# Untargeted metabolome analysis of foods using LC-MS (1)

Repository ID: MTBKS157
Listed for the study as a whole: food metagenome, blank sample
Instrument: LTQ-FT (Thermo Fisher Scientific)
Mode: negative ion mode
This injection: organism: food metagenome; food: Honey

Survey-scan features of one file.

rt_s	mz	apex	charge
619	786.314	2.7e4	-
619	1142.344	2.2e4	2
619	884.765	2.1e4	-
619	1134.370	2.1e4	2
619	1281.435	2.1e4	2
619	914.302	1.9e4	2
619	1126.398	1.5e4	-
619	1369.462	1.3e4	2
619	1200.412	1.1e4	2
619	1223.367	1.1e4	-
619	885.267	1.0e4	-
619	1126.900	8.4e3	-
619	1201.917	6.0e3	-
621	995.325	4.7e4	2
621	1069.342	2.0e4	2
621	1053.347	2.0e4	2
621	610.250	1.8e4	-
621	623.267	1.8e4	-
621	772.298	1.7e4	-
621	803.741	1.4e4	2
621	972.324	1.0e4	2
621	1208.389	9.6e3	-
621	918.784	9.3e3	-
621	986.804	7.4e3	-
621	1143.848	6.5e3	-
621	1046.338	6.4e3	-
621	482.098	5.9e3	-
624	316.113	4.9e4	-
624	818.248	4.7e4	2
624	1061.321	3.4e4	2
624	1080.830	1.9e4	2
624	637.283	1.9e4	-
624	653.256	1.7e4	-
624	999.807	1.6e4	2
624	1161.852	1.4e4	2
624	537.185	1.2e4	-
624	1475.436	1.0e4	-
627	1068.279	2.7e4	2
627	391.109	2.1e4	-
627	375.135	1.6e4	-
627	553.158	1.1e4	-
629	899.273	4.2e4	2
629	1060.292	3.2e4	2
629	898.246	2.9e4	2
629	1045.276	2.6e4	2
629	817.221	2.4e4	2
629	956.266	2.2e4	2
629	627.014	1.6e4	-
629	460.345	1.5e4	-
629	543.055	1.4e4	-
629	875.242	1.3e4	-
629	1037.287	1.3e4	-
629	468.059	1.3e4	-
629	384.099	1.2e4	-
629	400.073	1.2e4	-
629	784.734	1.2e4	-
629	475.069	1.1e4	-
629	954.995	9.0e3	-
629	947.283	8.9e3	-
629	1079.267	7.9e3	2
629	894.791	7.0e3	-
632	987.255	4.5e4	2
632	906.232	4.1e4	-
632	979.270	3.9e4	2
632	1021.248	3.0e4	2
632	883.230	2.7e4	2
632	1029.735	1.9e4	2
632	998.244	1.3e4	2
632	917.222	1.3e4	-
632	1105.709	1.2e4	-
632	1126.298	1.2e4	-
632	552.019	1.2e4	-
632	1016.194	1.1e4	-
632	1149.299	1.1e4	-
632	484.032	1.0e4	-
635	789.178	2.8e4	-
635	964.254	2.1e4	2
635	1063.226	1.7e4	2
635	586.796	1.4e4	-
635	1006.232	1.4e4	2
635	1058.175	1.4e4	-
635	719.936	1.3e4	-
635	568.825	1.2e4	-
635	1110.258	1.1e4	2
635	802.707	9.8e3	-
635	710.973	9.4e3	-
635	836.197	8.9e3	-
635	866.257	6.8e3	-
635	332.919	6.6e3	-
635	670.709	6.1e3	-
637	1029.233	3.5e4	1
637	948.210	3.3e4	2
637	940.224	3.1e4	2
637	859.201	2.1e4	2
637	1066.160	2.0e4	-
637	901.181	1.8e4	-
637	990.691	1.5e4	2
637	990.616	1.5e4	-
637	803.895	1.4e4	-
637	264.933	1.4e4	-
